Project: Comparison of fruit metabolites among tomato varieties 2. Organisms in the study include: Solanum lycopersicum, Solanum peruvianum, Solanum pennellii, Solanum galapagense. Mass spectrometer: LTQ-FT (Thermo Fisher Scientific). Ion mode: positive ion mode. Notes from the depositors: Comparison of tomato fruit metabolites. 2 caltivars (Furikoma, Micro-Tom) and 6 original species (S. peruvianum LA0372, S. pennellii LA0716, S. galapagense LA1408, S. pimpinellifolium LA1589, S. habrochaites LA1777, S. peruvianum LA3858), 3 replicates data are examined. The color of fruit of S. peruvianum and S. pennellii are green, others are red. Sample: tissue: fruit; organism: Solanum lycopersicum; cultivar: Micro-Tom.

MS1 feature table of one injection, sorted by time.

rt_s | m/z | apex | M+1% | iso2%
1890 | 318.300 | 1.8e6 | 16 | -
1891 | 235.180 | 3.9e5 | - | -
1897 | 380.032 | 1.2e5 | - | -
1905 | 235.180 | 3.8e5 | - | -
1936 | 235.180 | 3.9e5 | - | -
1953 | 376.038 | 4.4e5 | 2 | -
1957 | 235.180 | 4.0e5 | 15 | -
1989 | 235.180 | 4.0e5 | - | -
1991 | 378.035 | 4.2e5 | - | -
2003 | 235.181 | 3.9e5 | - | -
2007 | 325.321 | 1.3e5 | 19 | -
2009 | 235.180 | 3.9e5 | 15 | -
2019 | 266.233 | 9.5e4 | - | -
2021 | 235.180 | 4.0e5 | - | -
2025 | 380.033 | 1.1e5 | - | -
2033 | 235.181 | 3.8e5 | - | -
2039 | 266.232 | 2.9e5 | 12 | -
2044 | 327.337 | 1.4e5 | 17 | -
2046 | 249.206 | 4.0e5 | 14 | -
2046 | 387.180 | 2.4e5 | 22 | -
2047 | 266.233 | 4.2e5 | 13 | -
2049 | 235.181 | 3.5e5 | - | -
2068 | 253.085 | 8.0e6 | 14 | 1
2068 | 505.164 | 1.6e6 | 33 | 5
2068 | 294.112 | 9.4e4 | - | -
2073 | 254.089 | 8.5e5 | 4 | -
2075 | 380.033 | 1.1e5 | 17 | -
2077 | 254.089 | 2.2e5 | - | -
2078 | 376.038 | 4.5e5 | - | -
2082 | 376.039 | 4.3e5 | - | -
2088 | 253.086 | 1.4e5 | - | -
2102 | 376.038 | 4.4e5 | - | -
2108 | 235.180 | 4.3e5 | - | -
2126 | 235.181 | 3.9e5 | 15 | -
2159 | 376.039 | 4.1e5 | 15 | 2
2161 | 235.181 | 4.3e5 | - | -
2174 | 235.181 | 4.3e5 | 13 | -
2174 | 380.032 | 1.3e5 | 16 | -
2176 | 327.008 | 1.2e5 | 12 | 109
2182 | 378.036 | 4.2e5 | - | -
2183 | 327.009 | 9.3e4 | - | -
2197 | 378.035 | 4.5e5 | 15 | -
2206 | 268.154 | 3.4e5 | 14 | -
2208 | 378.036 | 4.3e5 | - | -
2210 | 235.181 | 4.4e5 | - | -
2212 | 268.155 | 1.1e5 | - | -
2227 | 478.293 | 7.4e5 | 23 | 2
2227 | 478.287 | 1.0e5 | 26 | -
2237 | 235.181 | 4.1e5 | - | -
2243 | 378.035 | 4.5e5 | 18 | -
2245 | 235.181 | 4.5e5 | - | -
2256 | 378.035 | 5.1e5 | - | -
2256 | 235.181 | 4.9e5 | - | -
2265 | 378.036 | 5.0e5 | 1 | -
2267 | 235.181 | 4.7e5 | - | -
2269 | 478.294 | 2.1e5 | 22 | -
2278 | 235.181 | 4.6e5 | 17 | -
2280 | 416.215 | 1.1e5 | - | -
2281 | 415.212 | 6.5e5 | 21 | -
2281 | 432.239 | 2.0e5 | 21 | -
2281 | 415.207 | 8.7e4 | 20 | -
2283 | 846.447 | 1.6e5 | 45 | 9
2283 | 790.246 | 1.2e5 | 37 | 90
2283 | 1023.490 | 1.0e5 | 60 | 19
2303 | 378.035 | 4.9e5 | - | -
2303 | 235.181 | 4.8e5 | 14 | -
2318 | 235.181 | 4.7e5 | - | -
2320 | 378.035 | 5.2e5 | - | -
2323 | 235.181 | 4.8e5 | - | -
2328 | 520.340 | 1.2e6 | 25 | 2
2330 | 520.332 | 1.7e5 | 28 | -
2335 | 235.181 | 4.7e5 | - | -
2338 | 778.541 | 1.3e5 | - | -
2341 | 377.042 | 8.5e4 | - | -
2343 | 235.181 | 5.5e5 | 14 | -
2349 | 378.035 | 5.7e5 | - | -
2350 | 235.181 | 4.7e5 | - | -
2363 | 378.035 | 5.6e5 | 12 | 1
2379 | 520.340 | 6.4e5 | 25 | 3
2379 | 235.181 | 5.8e5 | 1 | -
2379 | 520.333 | 8.8e4 | 22 | -
2384 | 236.184 | 8.3e4 | - | -
2387 | 235.181 | 5.6e5 | 12 | -
2396 | 235.181 | 5.2e5 | - | -
2398 | 454.293 | 4.6e5 | 22 | -
2398 | 454.287 | 8.8e4 | 19 | -
2411 | 378.035 | 6.1e5 | - | -
2427 | 235.181 | 5.8e5 | - | -
2441 | 782.571 | 8.3e4 | - | -
2446 | 236.184 | 7.8e4 | - | -
2459 | 236.184 | 8.2e4 | - | -
2468 | 379.039 | 8.5e4 | - | -
2473 | 235.181 | 5.8e5 | 2 | -
2475 | 760.588 | 1.0e5 | - | -
2477 | 235.181 | 6.2e5 | 2 | -
2477 | 810.417 | 2.3e5 | 43 | -
2477 | 377.042 | 9.9e4 | - | -
2479 | 379.039 | 8.8e4 | 7 | 30
2486 | 235.181 | 5.8e5 | - | -
2489 | 235.181 | 6.1e5 | - | -
2507 | 236.184 | 9.4e4 | 8 | -
2509 | 378.035 | 6.2e5 | 14 | -
2509 | 377.042 | 9.3e4 | - | -
2510 | 235.181 | 6.5e5 | 12 | 1
2521 | 235.181 | 5.5e5 | 15 | -
2528 | 235.181 | 6.3e5 | - | -
2528 | 540.948 | 9.3e4 | - | -
2549 | 235.181 | 6.5e5 | - | -
2552 | 379.039 | 9.4e4 | - | -
2556 | 610.292 | 1.5e5 | - | -
2565 | 786.605 | 9.5e4 | - | -
2567 | 235.181 | 6.1e5 | - | -
2574 | 235.181 | 6.5e5 | - | -
2577 | 235.181 | 6.3e5 | - | -
2577 | 496.333 | 9.9e4 | 24 | -
2578 | 496.341 | 7.1e5 | 23 | 2
2582 | 380.034 | 1.4e5 | - | -
2593 | 236.184 | 8.9e4 | - | -
2600 | 236.184 | 9.8e4 | - | -
2611 | 235.181 | 7.0e5 | 13 | -
2613 | 379.039 | 9.2e4 | - | -
2617 | 377.042 | 1.0e5 | - | -
2620 | 235.181 | 6.5e5 | 2 | -
2638 | 379.039 | 8.9e4 | - | -
2640 | 236.184 | 9.4e4 | - | -
2651 | 379.039 | 9.4e4 | - | -
2658 | 235.181 | 6.6e5 | - | -
2663 | 236.184 | 9.2e4 | - | -
2668 | 235.181 | 6.8e5 | 14 | -
2687 | 235.181 | 6.7e5 | - | -
2687 | 786.607 | 1.3e5 | - | -
2693 | 378.036 | 7.0e5 | 13 | 5
2693 | 235.181 | 7.0e5 | 13 | -
2694 | 784.589 | 1.1e5 | - | -
2714 | 379.039 | 8.9e4 | 8 | -
2716 | 235.181 | 7.4e5 | - | -
2728 | 235.181 | 7.2e5 | 14 | -
2733 | 634.455 | 8.8e4 | 35 | -
2734 | 377.042 | 9.4e4 | - | -
2738 | 235.181 | 7.0e5 | - | -
2738 | 379.040 | 9.1e4 | - | -
2741 | 590.429 | 1.1e5 | 28 | -
2752 | 235.181 | 6.6e5 | - | -
2754 | 546.401 | 2.0e5 | 27 | -
2760 | 235.181 | 6.7e5 | - | -
2763 | 235.181 | 6.8e5 | 14 | -
2763 | 502.375 | 2.0e5 | 25 | -
2763 | 377.043 | 9.2e4 | - | -
2768 | 235.181 | 6.5e5 | 15 | -
2773 | 458.349 | 1.9e5 | 21 | -
2773 | 236.184 | 8.6e4 | - | -
2777 | 414.323 | 1.1e5 | 23 | -
2780 | 758.572 | 3.7e5 | 45 | -
2795 | 235.181 | 7.5e5 | 12 | -
2801 | 235.181 | 7.4e5 | - | -
2809 | 235.181 | 6.1e5 | - | -
2811 | 380.034 | 1.5e5 | - | -
2819 | 235.181 | 7.2e5 | 13 | -
2819 | 379.040 | 9.1e4 | - | -
2829 | 235.181 | 7.1e5 | 13 | -
2830 | 716.525 | 6.3e5 | 40 | -
2853 | 235.181 | 6.6e5 | 14 | -
2858 | 235.181 | 7.2e5 | - | -
2863 | 235.181 | 7.2e5 | 13 | -
2870 | 377.042 | 9.6e4 | - | -
2876 | 379.040 | 8.8e4 | - | -
2878 | 235.181 | 7.1e5 | - | -
2884 | 236.184 | 9.7e4 | - | -
2901 | 235.181 | 7.2e5 | 13 | 1
2901 | 377.042 | 9.8e4 | - | -
2909 | 235.181 | 6.8e5 | - | -
2912 | 377.042 | 8.6e4 | - | -
2927 | 235.181 | 7.0e5 | - | -
2934 | 236.184 | 9.7e4 | - | -
2944 | 380.034 | 1.5e5 | - | -
2951 | 236.184 | 9.6e4 | - | -
2956 | 738.510 | 2.5e5 | 44 | 9
2963 | 235.181 | 7.0e5 | - | -
2966 | 377.042 | 9.4e4 | - | -
2971 | 235.181 | 6.6e5 | - | -
2976 | 236.184 | 9.5e4 | - | -
2983 | 377.044 | 8.3e4 | - | -
2990 | 235.181 | 7.0e5 | - | -
2994 | 379.039 | 8.2e4 | - | -
2997 | 236.184 | 9.2e4 | - | -
3013 | 235.181 | 6.5e5 | - | -
3017 | 786.607 | 8.7e4 | - | -
3020 | 235.179 | 8.5e4 | - | -
3022 | 236.184 | 9.4e4 | - | -
3046 | 379.039 | 9.7e4 | - | -
3053 | 235.181 | 7.3e5 | - | -
3076 | 235.181 | 7.0e5 | 14 | -
3085 | 377.042 | 9.0e4 | - | -
3085 | 235.179 | 8.2e4 | - | -
3117 | 236.184 | 1.0e5 | - | -
3121 | 781.561 | 9.7e4 | 20 | -
3123 | 379.040 | 8.8e4 | - | -
3125 | 235.181 | 6.6e5 | 1 | -
3130 | 780.558 | 1.9e5 | - | -
3132 | 235.181 | 7.3e5 | - | -
